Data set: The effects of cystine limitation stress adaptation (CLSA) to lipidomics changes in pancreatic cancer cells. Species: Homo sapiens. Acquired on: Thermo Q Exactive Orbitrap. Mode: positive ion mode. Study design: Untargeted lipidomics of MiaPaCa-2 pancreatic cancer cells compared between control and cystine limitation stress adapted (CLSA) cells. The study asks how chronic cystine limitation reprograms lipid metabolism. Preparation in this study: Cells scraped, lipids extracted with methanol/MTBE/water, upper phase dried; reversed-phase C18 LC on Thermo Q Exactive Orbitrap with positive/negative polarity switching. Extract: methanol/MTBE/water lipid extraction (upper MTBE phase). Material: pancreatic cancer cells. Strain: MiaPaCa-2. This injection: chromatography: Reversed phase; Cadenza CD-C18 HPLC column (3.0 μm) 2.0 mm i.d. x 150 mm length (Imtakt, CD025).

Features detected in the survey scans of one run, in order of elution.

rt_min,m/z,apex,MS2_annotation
27.63,870.7548,3.1e7,C55H96O6 [M+NH4]+
27.63,954.8478,1.2e7,
27.63,912.8022,6.2e6,
27.67,888.8019,1.7e7,
27.73,820.7390,1.6e8,TG 48:2; C51H94O6 [M+NH4]+
27.73,872.7700,6.0e7,
27.73,904.8326,5.7e7,
27.73,890.8165,2.5e7,
27.73,862.7864,2.4e7,
27.73,956.8632,1.7e7,
27.73,877.8048,1.1e7,
27.73,914.8168,7.3e6,
27.75,846.7546,9.2e7,TG 50:3; C53H96O6 [M+NH4]+
27.75,930.8482,3.4e7,
27.78,794.7233,9.9e7,
27.78,878.8168,4.1e7,
27.78,948.8014,2.3e7,
27.78,864.8003,2.0e7,
27.78,836.7706,1.8e7,
27.78,850.7862,1.1e7,
27.85,922.7855,5.6e7,
27.85,768.7073,2.4e7,
27.85,1006.8793,1.5e7,
27.85,852.8006,1.4e7,
27.85,838.7841,8.3e6,
27.85,992.8629,6.4e6,
27.85,964.8323,5.5e6,C62H110NO6+
27.88,688.6025,4.2e7,CE 20:5; C47H74O2 [M+NH4]+
27.88,772.6959,6.8e6,
27.92,834.7541,5.4e7,TG 49:2; C52H96O6 [M+NH4]+
27.92,896.7696,3.5e7,
27.92,860.7697,3.0e7,TG 51:3; C54H98O6 [M+NH4]+
27.92,980.8632,1.2e7,
27.92,1034.9102,8.2e6,
27.97,950.8160,2.8e7,
27.97,886.7852,1.6e7,C56H104NO6+
27.97,966.8474,1.1e7,
28.01,924.8007,9.8e7,
28.01,898.7851,6.9e7,
28.01,808.7385,2.7e7,
28.01,1008.8942,2.6e7,
28.01,982.8785,2.3e7,
28.01,994.8781,1.3e7,
28.01,968.8621,1.0e7,
28.01,940.8314,9.4e6,
28.01,893.8360,8.2e6,
28.01,954.8476,8.2e6,
28.01,976.8315,6.0e6,
28.03,714.6182,2.1e8,
28.03,798.7120,2.4e7,
28.03,945.8669,1.7e7,
28.03,369.3510,1.5e7,
28.03,756.6656,1.1e7,
28.07,874.7854,2.4e8,
28.07,958.8789,5.0e7,
28.07,916.8327,2.7e7,
28.07,984.8943,1.4e7,
28.07,942.8475,8.2e6,
28.11,900.8008,8.2e7,
28.11,932.8634,7.9e7,
28.11,890.8159,3.8e7,C56H108NO6+
28.14,848.7698,3.9e8,TG 50:2; C53H98O6 [M+NH4]+
28.14,905.8356,1.5e7,
28.19,822.7543,3.0e8,TG 48:1; C51H96O6 [M+NH4]+
28.19,906.8476,6.3e7,
28.19,892.8311,3.4e7,
28.19,864.7982,3.2e7,
28.25,716.6339,1.3e8,CE 22:5; C49H78O2 [M+NH4]+
28.25,796.7388,9.3e7,TG 46:0; C49H94O6 [M+NH4]+
28.25,926.8167,4.9e7,TG 56:5; C59H104O6 [M+NH4]+
28.25,888.8012,4.5e7,TG 53:3; C56H102O6 [M+NH4]+
28.25,880.8315,3.2e7,
28.25,838.7812,1.5e7,C52H104NO6+
28.25,852.8019,8.4e6,
28.25,978.8467,6.0e6,
28.25,996.8945,5.5e6,
28.29,862.7856,1.3e8,
28.29,690.6182,7.6e7,CE 20:4; C47H76O2 [M+NH4]+
28.29,952.8319,1.9e7,
28.29,369.3512,1.7e7,
28.29,914.8167,1.0e7,C58H108NO6+
28.29,1010.9108,8.6e6,
28.29,153.1385,5.6e6,C9H17N2+
28.32,742.6495,2.9e7,CE 24:6; C51H80O2 [M+NH4]+
28.32,908.8064,9.6e6,
28.37,836.7700,8.2e7,
28.37,972.8948,3.2e7,
28.40,902.8169,3.3e8,TG 54:3; C57H104O6 [M+NH4]+
28.40,986.9105,6.7e7,
28.40,928.8315,3.0e7,
28.40,944.8639,2.9e7,
28.40,810.7547,1.1e7,
28.40,882.7921,9.9e6,
28.45,876.8014,6.7e8,
28.45,960.8949,9.9e7,
28.45,918.8487,5.1e7,C58H112NO6+
28.45,946.8789,4.8e7,
28.47,910.8221,1.1e7,
28.47,640.6025,5.6e6,CE 16:1; C43H74O2 [M+NH4]+
28.51,666.6183,1.4e7,CE 18:2; C45H76O2 [M+NH4]+
28.51,369.3513,1.2e7,C27H45+
28.54,850.7857,5.6e8,
28.54,934.8793,7.9e7,
28.54,892.8310,4.6e7,C56H110NO6+
28.54,920.8631,4.3e7,
28.54,907.8516,1.7e7,
28.54,884.8062,1.5e7,
28.57,692.6339,2.6e7,
28.57,916.8322,1.9e7,
28.57,954.8470,9.3e6,C61H112NO6+
28.60,824.7701,2.4e8,
28.60,908.8632,6.5e7,
28.60,718.6496,6.0e7,
28.60,894.8461,2.9e7,
28.60,881.8352,1.3e7,
28.64,890.8168,8.6e7,
28.64,744.6651,5.4e7,
28.64,860.8061,1.5e7,
28.68,864.8012,9.7e7,TG 51:1; C54H102O6 [M+NH4]+
28.68,808.7750,3.4e7,C51H98O5 [M+NH4]+
28.68,770.6808,3.2e7,
28.68,834.7907,2.6e7,C53H100O5 [M+NH4]+
28.68,892.8688,1.4e7,
28.68,918.8846,1.0e7,
28.72,930.8476,9.1e7,
28.72,1014.9418,2.7e7,
28.72,912.8373,1.6e7,
28.72,956.8623,1.2e7,
28.72,1000.9257,1.1e7,
28.72,972.8936,1.1e7,
28.76,904.8325,3.4e8,
28.76,988.9261,1.0e8,
28.76,946.8791,4.6e7,
28.76,974.9105,4.3e7,
28.76,838.7853,1.5e7,TG 49:0; C52H100O6 [M+NH4]+
28.76,982.8773,8.9e6,
28.76,945.8625,6.1e6,
28.76,938.8527,6.0e6,
28.80,886.8219,1.1e7,
28.84,878.8168,4.3e8,TG 52:1; C55H104O6 [M+NH4]+
28.84,962.9101,9.3e7,
28.84,920.8635,4.7e7,
28.84,948.8937,4.2e7,C60H118NO6+
28.84,822.7908,5.5e6,
28.88,1319.2341,1.4e8,
28.88,668.6339,8.4e7,CE 18:1; C45H78O2 [M+NH4]+
28.88,752.7278,2.0e7,
28.88,694.6495,1.6e7,CE 20:2; C47H80O2 [M+NH4]+
28.88,710.6813,1.1e7,
28.88,738.7119,1.0e7,
28.88,724.6964,7.9e6,
28.88,944.8626,6.9e6,
28.93,852.8012,1.3e8,
28.93,369.3514,1.0e8,C27H45+
28.93,1293.2190,5.1e7,
28.93,862.8220,4.2e7,
28.93,936.8938,3.3e7,
28.93,894.8460,1.6e7,
28.93,918.8473,1.6e7,C58H112NO6+
28.93,1345.2497,1.1e7,
28.93,720.6652,8.7e6,
28.93,946.9163,8.4e6,
28.93,888.8368,5.6e6,C57H110NO5+
28.97,1267.2031,4.7e7,
28.97,746.6809,4.4e7,
28.97,892.8321,1.9e7,
28.97,726.7116,7.7e6,
28.97,940.8685,6.2e6,
29.01,836.8064,1.2e8,
29.01,958.8790,4.0e7,C61H116NO6+
29.01,920.9002,3.6e7,
29.01,772.6966,2.8e7,
29.01,906.8845,2.1e7,
29.01,984.8942,1.7e7,
29.01,878.8540,1.5e7,
29.01,892.8700,1.1e7,
29.06,932.8636,6.6e7,
29.06,1016.9574,2.3e7,
29.06,1002.9415,9.8e6,
29.06,1042.9731,9.1e6,C67H128NO6+
29.06,914.8534,7.3e6,
29.09,810.7908,6.2e7,
29.09,894.8847,3.9e7,
29.09,880.8687,2.0e7,
29.09,852.8372,1.2e7,
29.09,974.9085,8.9e6,
29.09,866.8537,8.7e6,
29.09,682.6497,7.8e6,
29.14,906.8482,9.8e7,
29.14,990.9419,4.5e7,
29.14,976.9248,2.3e7,
29.14,948.8931,1.8e7,
29.14,850.8220,1.1e7,
29.14,972.8935,1.1e7,
29.14,963.9135,7.9e6,
29.14,866.8163,6.9e6,
29.18,946.8783,1.4e7,C60H116NO6+
29.18,144.1747,9.6e6,C9H22N+
29.22,890.8534,1.9e7,C57H112NO5+
29.22,974.9475,1.2e7,
